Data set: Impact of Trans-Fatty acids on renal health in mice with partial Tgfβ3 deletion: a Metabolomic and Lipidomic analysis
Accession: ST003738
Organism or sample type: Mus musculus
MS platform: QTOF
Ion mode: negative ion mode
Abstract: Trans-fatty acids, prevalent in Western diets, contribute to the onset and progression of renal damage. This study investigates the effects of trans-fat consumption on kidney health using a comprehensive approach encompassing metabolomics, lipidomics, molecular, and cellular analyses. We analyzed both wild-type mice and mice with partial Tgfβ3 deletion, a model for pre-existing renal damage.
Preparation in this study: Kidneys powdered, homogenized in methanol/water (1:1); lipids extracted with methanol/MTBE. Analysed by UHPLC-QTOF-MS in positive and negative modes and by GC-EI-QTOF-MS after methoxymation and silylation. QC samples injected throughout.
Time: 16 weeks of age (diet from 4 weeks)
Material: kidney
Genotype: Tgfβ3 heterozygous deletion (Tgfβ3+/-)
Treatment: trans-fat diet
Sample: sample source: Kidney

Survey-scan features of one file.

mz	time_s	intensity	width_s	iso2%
329.959	2105	1.3e3	111	-
432.001	2105	1.2e3	27	-
358.956	2105	9.8e2	113	-
221.970	2107	1.9e3	21	-
152.994	2108	1.9e3	64	-
227.914	2109	1.1e3	63	-
371.956	2109	9.2e2	19	-
253.925	2111	1.4e3	14	-
146.955	2112	2.9e3	19	-
290.969	2112	8.9e2	100	-
292.985	2121	1.3e3	31	-
292.981	2122	1.2e3	12	-
253.921	2123	1.8e3	49	-
145.947	2124	2.0e3	14	-
297.903	2130	1.3e3	51	-
181.977	2131	1.2e3	96	-
256.953	2133	1.1e3	21	-
140.941	2133	1.0e3	34	-
371.955	2134	9.7e2	72	-
207.923	2136	9.1e2	57	-
102.934	2138	1.0e3	17	-
938.932	2142	1.2e3	141	-
432.003	2144	1.0e3	23	-
235.925	2145	2.4e3	13	-
255.942	2145	1.2e3	8	-
292.985	2145	1.1e3	14	-
384.953	2145	1.0e3	31	-
310.985	2146	1.2e3	73	-
221.971	2150	1.5e3	9	-
305.029	2152	8.9e2	28	-
327.184	2154	9.0e2	99	-
431.977	2155	1.2e3	46	-
444.019	2155	1.1e3	211	-
345.957	2158	1.2e3	99	-
209.930	2160	1.1e3	5	-
300.938	2160	9.3e2	183	-
327.969	2163	1.2e3	25	-
248.964	2164	1.0e3	97	-
253.921	2165	1.8e3	56	-
100.953	2170	1.2e3	49	-
297.901	2176	1.2e3	20	-
235.925	2177	2.2e3	10	-
218.885	2177	1.2e3	91	-
146.955	2179	2.3e3	12	-
292.982	2179	1.2e3	65	-
327.970	2180	9.2e2	15	-
388.969	2181	9.3e2	54	-
594.963	2183	2.5e3	252	-
208.916	2184	9.7e2	57	-
239.905	2185	2.1e3	151	-
176.949	2185	1.2e3	9	-
158.948	2185	8.9e2	27	-
365.920	2189	9.1e2	28	-
432.002	2194	1.1e3	47	-
327.968	2197	9.5e2	106	-
152.994	2201	1.3e3	19	-
363.926	2201	1.2e3	105	-
186.934	2204	1.1e3	66	-
371.956	2206	1.1e3	71	-
176.951	2207	1.1e3	31	-
172.966	2213	1.0e3	31	-
152.995	2214	1.3e3	15	-
255.944	2216	1.2e3	115	-
352.859	2217	2.9e3	127	-
292.983	2220	1.0e3	62	-
150.963	2221	8.8e2	58	-
186.935	2224	1.0e3	99	-
176.952	2230	1.2e3	25	-
154.991	2237	2.8e3	17	-
336.860	2238	9.1e2	29	-
235.925	2242	1.8e3	30	-
432.001	2244	8.9e2	16	-
253.922	2246	1.8e3	32	-
102.934	2246	1.1e3	40	-
151.890	2247	1.2e3	92	-
122.950	2247	9.2e2	128	-
221.969	2248	1.2e3	90	-
172.867	2248	9.7e2	118	-
310.986	2248	9.5e2	47	-
433.967	2253	1.3e3	270	-
313.941	2254	9.3e2	111	-
386.984	2256	8.8e2	55	-
221.975	2258	9.7e2	9	-
420.845	2258	8.9e2	24	-
172.966	2260	9.4e2	44	-
253.921	2263	1.8e3	81	-
158.939	2263	9.3e2	12	-
235.925	2268	1.8e3	18	-
100.953	2268	1.0e3	78	-
154.991	2272	2.7e3	33	-
289.907	2273	9.1e2	121	-
239.906	2278	2.0e3	97	-
102.934	2279	1.1e3	38	-
235.925	2287	1.8e3	8	-
310.968	2290	1.6e3	15	-
176.950	2294	1.3e3	21	-
68.996	2295	8.9e2	42	-
310.985	2297	1.1e3	22	-
152.995	2300	1.0e3	10	-
181.977	2302	9.8e2	52	-
102.934	2304	1.3e3	63	-
170.971	2307	9.1e2	20	-
255.944	2308	1.1e3	55	-
327.968	2309	9.6e2	44	-
152.995	2317	1.3e3	10	-
235.925	2318	2.0e3	23	-
310.985	2318	1.1e3	22	-
292.982	2319	1.1e3	8	-
218.885	2326	9.3e2	40	-
221.971	2331	1.3e3	23	-
100.953	2331	1.1e3	49	-
176.953	2332	1.0e3	14	-
253.920	2333	1.8e3	36	-
352.859	2336	2.7e3	58	-
386.982	2336	8.8e2	15	-
394.892	2342	9.2e2	20	-
444.020	2347	8.9e2	110	-
311.963	2353	1.0e3	33	-
235.925	2355	2.0e3	48	-
221.970	2355	1.2e3	20	-
176.950	2358	9.5e2	54	-
291.898	2359	9.2e2	20	-
239.906	2361	1.5e3	16	-
327.972	2365	9.7e2	8	-
100.953	2365	9.6e2	15	-
221.975	2377	1.2e3	12	-
243.891	2378	8.8e2	23	-
352.856	2384	2.2e3	13	-
433.966	2384	9.8e2	50	-
310.985	2385	1.2e3	15	-
292.982	2388	8.9e2	5	-
93.035	2392	2.5e3	8	-
